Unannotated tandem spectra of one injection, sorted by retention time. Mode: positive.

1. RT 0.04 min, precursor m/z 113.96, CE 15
high [over 40%]: 62.43,105.82
mid [10 to 40%]: 64.16

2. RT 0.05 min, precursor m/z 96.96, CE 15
high [over 40%]: 72.77

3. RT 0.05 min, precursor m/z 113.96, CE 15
high [over 40%]: 65.91

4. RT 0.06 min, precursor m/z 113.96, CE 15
high [over 40%]: 50.32,74.93
mid [10 to 40%]: 79.99

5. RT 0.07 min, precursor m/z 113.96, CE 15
high [over 40%]: 72.94

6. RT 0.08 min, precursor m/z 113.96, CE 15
high [over 40%]: 67.05,101.93,66.52,57.26

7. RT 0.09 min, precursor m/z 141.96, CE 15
high [over 40%]: 102.93

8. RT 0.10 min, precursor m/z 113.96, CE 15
high [over 40%]: 107.52,113.93
mid [10 to 40%]: 95.56,61.25,63.22,69.03

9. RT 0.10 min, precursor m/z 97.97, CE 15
high [over 40%]: 80.51

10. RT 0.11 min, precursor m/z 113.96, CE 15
high [over 40%]: 114.07,96.96
mid [10 to 40%]: 65.56

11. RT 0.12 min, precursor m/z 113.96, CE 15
high [over 40%]: 60.40,55.09,92.73

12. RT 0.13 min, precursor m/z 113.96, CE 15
high [over 40%]: 104.07
low [up to 10%]: 104.11

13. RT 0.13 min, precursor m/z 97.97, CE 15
high [over 40%]: 91.63

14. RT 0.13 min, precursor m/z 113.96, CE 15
high [over 40%]: 90.73,54.99
mid [10 to 40%]: 86.37,100.35,53.62,61.95

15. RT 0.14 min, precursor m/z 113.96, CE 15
high [over 40%]: 91.12
mid [10 to 40%]: 113.96

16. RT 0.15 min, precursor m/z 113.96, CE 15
high [over 40%]: 84.56,81.41

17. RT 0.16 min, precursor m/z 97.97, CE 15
high [over 40%]: 56.70

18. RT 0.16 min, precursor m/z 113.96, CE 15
high [over 40%]: 113.96

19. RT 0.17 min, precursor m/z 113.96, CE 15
high [over 40%]: 67.61,75.95,52.90
mid [10 to 40%]: 52.47,82.25

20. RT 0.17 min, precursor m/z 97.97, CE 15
high [over 40%]: 51.78

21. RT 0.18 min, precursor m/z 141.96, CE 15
high [over 40%]: 97.97

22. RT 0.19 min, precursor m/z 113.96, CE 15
high [over 40%]: 51.14,80.73,106.58,86.28,73.09,79.25

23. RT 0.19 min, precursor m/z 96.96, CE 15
high [over 40%]: 53.11
mid [10 to 40%]: 58.03

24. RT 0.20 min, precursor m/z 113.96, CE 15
high [over 40%]: 72.94

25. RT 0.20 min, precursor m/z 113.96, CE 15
high [over 40%]: 70.43

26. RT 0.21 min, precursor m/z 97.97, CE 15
high [over 40%]: 76.29
mid [10 to 40%]: 56.44

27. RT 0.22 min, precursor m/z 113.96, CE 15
high [over 40%]: 84.21,80.29,54.60,74.79,50.16
mid [10 to 40%]: 102.04

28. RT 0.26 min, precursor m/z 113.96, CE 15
high [over 40%]: 75.40,91.59,60.64,50.60,102.61

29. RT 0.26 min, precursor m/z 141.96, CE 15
high [over 40%]: 101.05

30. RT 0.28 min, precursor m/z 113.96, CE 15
high [over 40%]: 108.44,70.25,72.93

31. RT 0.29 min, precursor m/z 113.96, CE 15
high [over 40%]: 52.34,59.32,69.92
mid [10 to 40%]: 72.94

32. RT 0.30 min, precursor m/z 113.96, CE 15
high [over 40%]: 113.96

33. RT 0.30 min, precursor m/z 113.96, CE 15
high [over 40%]: 95.28,67.12,76.50

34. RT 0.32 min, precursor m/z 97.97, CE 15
high [over 40%]: 54.65,94.54,89.65
mid [10 to 40%]: 72.13

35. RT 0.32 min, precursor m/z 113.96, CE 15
high [over 40%]: 72.94

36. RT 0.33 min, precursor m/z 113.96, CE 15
high [over 40%]: 71.40,110.27

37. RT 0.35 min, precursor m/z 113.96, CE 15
high [over 40%]: 91.20
mid [10 to 40%]: 70.92,72.23,97.62,87.18,62.06

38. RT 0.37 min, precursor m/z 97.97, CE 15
high [over 40%]: 66.43,73.74,67.65

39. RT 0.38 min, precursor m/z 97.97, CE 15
high [over 40%]: 67.22
low [up to 10%]: 67.25,66.01

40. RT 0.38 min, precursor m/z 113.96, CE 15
high [over 40%]: 84.78,51.44
mid [10 to 40%]: 63.93,69.00,60.80,61.75,66.54

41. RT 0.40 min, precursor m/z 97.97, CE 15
high [over 40%]: 78.69,77.68
mid [10 to 40%]: 80.84

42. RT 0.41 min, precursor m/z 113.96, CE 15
high [over 40%]: 64.40

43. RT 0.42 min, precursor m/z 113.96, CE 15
high [over 40%]: 109.32,93.63,64.31

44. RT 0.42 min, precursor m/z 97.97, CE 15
high [over 40%]: 68.43

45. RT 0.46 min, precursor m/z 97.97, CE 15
high [over 40%]: 87.74,84.07

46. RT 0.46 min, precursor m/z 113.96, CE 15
high [over 40%]: 113.97,64.73

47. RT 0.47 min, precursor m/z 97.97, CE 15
high [over 40%]: 78.66,73.47,85.26

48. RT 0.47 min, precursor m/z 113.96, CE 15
high [over 40%]: 72.93

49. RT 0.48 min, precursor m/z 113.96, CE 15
high [over 40%]: 72.94

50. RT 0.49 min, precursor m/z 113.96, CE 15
high [over 40%]: 88.77,96.08,74.36,66.22

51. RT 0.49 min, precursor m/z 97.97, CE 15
high [over 40%]: 67.80

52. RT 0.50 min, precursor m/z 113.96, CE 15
high [over 40%]: 50.23,88.55,57.81
mid [10 to 40%]: 93.79,54.64,75.02

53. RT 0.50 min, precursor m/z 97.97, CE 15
high [over 40%]: 59.02

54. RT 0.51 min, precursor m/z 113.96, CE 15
high [over 40%]: 87.04,56.13

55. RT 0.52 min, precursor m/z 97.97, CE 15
high [over 40%]: 78.40

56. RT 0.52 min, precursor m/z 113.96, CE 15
high [over 40%]: 59.52

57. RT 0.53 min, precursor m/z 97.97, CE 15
high [over 40%]: 51.35,86.79,77.28,96.06

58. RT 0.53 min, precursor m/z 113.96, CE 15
high [over 40%]: 76.21

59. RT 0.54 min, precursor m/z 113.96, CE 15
high [over 40%]: 72.94

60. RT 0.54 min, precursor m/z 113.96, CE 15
high [over 40%]: 95.36
mid [10 to 40%]: 99.91,62.53,75.48,107.59

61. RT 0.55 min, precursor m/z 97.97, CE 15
high [over 40%]: 76.81

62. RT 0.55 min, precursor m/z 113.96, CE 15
high [over 40%]: 109.68

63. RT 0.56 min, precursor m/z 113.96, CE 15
high [over 40%]: 112.03,87.09,92.32,107.84,84.12

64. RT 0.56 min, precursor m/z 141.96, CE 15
high [over 40%]: 60.24
mid [10 to 40%]: 107.04

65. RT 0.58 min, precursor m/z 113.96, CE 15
high [over 40%]: 87.81,97.99

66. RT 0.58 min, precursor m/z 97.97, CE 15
high [over 40%]: 64.39

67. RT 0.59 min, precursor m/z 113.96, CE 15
high [over 40%]: 74.68
mid [10 to 40%]: 50.96,113.96,64.48,50.09

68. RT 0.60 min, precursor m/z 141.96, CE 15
high [over 40%]: 60.99,104.01

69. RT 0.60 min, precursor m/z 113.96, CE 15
high [over 40%]: 62.00
mid [10 to 40%]: 72.94

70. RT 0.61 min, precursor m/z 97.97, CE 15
high [over 40%]: 93.87,55.17

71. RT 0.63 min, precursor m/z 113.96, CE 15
high [over 40%]: 68.70,81.20,94.56,110.31,92.54
mid [10 to 40%]: 87.65

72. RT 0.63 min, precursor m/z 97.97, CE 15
high [over 40%]: 74.09

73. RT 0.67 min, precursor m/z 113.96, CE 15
high [over 40%]: 113.96,105.05,101.35

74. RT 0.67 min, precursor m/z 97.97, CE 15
high [over 40%]: 76.60

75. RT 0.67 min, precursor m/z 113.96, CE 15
high [over 40%]: 72.94

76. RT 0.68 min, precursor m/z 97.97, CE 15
high [over 40%]: 76.35

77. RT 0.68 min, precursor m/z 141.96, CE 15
high [over 40%]: 142.04,62.98

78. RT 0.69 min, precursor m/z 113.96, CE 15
high [over 40%]: 64.52,89.36,97.53,101.68,61.46,93.39,100.91,51.63

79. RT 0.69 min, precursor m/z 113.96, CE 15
high [over 40%]: 113.96,96.96

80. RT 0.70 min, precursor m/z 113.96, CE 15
high [over 40%]: 66.56
mid [10 to 40%]: 88.85

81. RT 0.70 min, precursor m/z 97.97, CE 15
high [over 40%]: 96.29

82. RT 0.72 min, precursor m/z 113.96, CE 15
high [over 40%]: 50.65,60.60,89.63,102.31

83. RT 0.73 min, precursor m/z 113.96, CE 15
high [over 40%]: 80.85,107.43,102.23,104.01

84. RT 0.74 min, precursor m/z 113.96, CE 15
high [over 40%]: 113.96

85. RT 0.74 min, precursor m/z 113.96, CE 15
high [over 40%]: 89.42,96.40
mid [10 to 40%]: 59.75,91.15,100.64

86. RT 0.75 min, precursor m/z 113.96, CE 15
high [over 40%]: 113.96

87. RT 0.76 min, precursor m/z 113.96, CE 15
high [over 40%]: 68.39,67.09,63.73,107.92
mid [10 to 40%]: 73.78

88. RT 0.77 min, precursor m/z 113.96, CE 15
high [over 40%]: 90.76,99.59,76.86,113.96

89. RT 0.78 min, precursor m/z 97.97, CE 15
high [over 40%]: 66.31

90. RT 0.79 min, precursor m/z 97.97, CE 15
high [over 40%]: 95.68,80.12,97.87

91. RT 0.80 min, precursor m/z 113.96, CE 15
high [over 40%]: 113.96

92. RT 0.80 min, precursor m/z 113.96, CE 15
high [over 40%]: 70.78,86.88,109.02,66.27

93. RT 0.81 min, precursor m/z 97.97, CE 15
high [over 40%]: 86.74

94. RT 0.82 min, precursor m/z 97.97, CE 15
high [over 40%]: 82.00

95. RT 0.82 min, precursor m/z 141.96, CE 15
high [over 40%]: 102.01

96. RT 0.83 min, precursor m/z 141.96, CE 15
high [over 40%]: 59.93

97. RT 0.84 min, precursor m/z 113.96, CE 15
high [over 40%]: 59.49,100.07,73.07
mid [10 to 40%]: 100.09

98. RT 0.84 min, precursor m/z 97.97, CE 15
high [over 40%]: 88.96

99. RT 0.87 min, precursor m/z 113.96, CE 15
high [over 40%]: 72.94

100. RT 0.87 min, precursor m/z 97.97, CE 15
high [over 40%]: 80.59
mid [10 to 40%]: 72.97

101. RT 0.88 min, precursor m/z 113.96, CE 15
high [over 40%]: 105.40

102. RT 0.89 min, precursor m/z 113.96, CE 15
high [over 40%]: 87.98,105.46,102.13,72.94,89.49,100.20

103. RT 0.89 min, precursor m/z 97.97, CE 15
high [over 40%]: 80.97

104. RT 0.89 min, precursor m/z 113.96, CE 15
high [over 40%]: 72.94

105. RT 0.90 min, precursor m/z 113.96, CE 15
high [over 40%]: 51.01,110.95,61.21,90.49,62.78,107.59,111.10

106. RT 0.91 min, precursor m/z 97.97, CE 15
high [over 40%]: 91.31

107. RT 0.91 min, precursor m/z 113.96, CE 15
high [over 40%]: 72.94

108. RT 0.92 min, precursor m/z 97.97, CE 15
high [over 40%]: 92.98,75.53,52.62,82.89
mid [10 to 40%]: 85.71,72.94,94.70

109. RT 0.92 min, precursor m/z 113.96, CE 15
high [over 40%]: 113.96

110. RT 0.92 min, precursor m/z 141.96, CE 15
high [over 40%]: 137.40
mid [10 to 40%]: 95.18

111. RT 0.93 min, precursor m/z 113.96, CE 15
high [over 40%]: 73.94

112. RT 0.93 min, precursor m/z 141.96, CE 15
high [over 40%]: 55.09

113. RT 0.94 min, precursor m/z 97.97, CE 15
high [over 40%]: 61.38,81.56,86.49,50.18

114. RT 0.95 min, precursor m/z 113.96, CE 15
high [over 40%]: 77.94,77.56,89.82,90.42,88.76,72.41,57.04,52.86,105.66

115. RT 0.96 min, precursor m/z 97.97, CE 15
high [over 40%]: 60.45

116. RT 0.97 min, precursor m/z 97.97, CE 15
high [over 40%]: 58.56,80.49

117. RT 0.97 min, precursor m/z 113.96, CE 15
high [over 40%]: 56.58

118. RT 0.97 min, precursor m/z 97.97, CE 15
high [over 40%]: 68.43

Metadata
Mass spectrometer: Waters SYNAPT G2-S
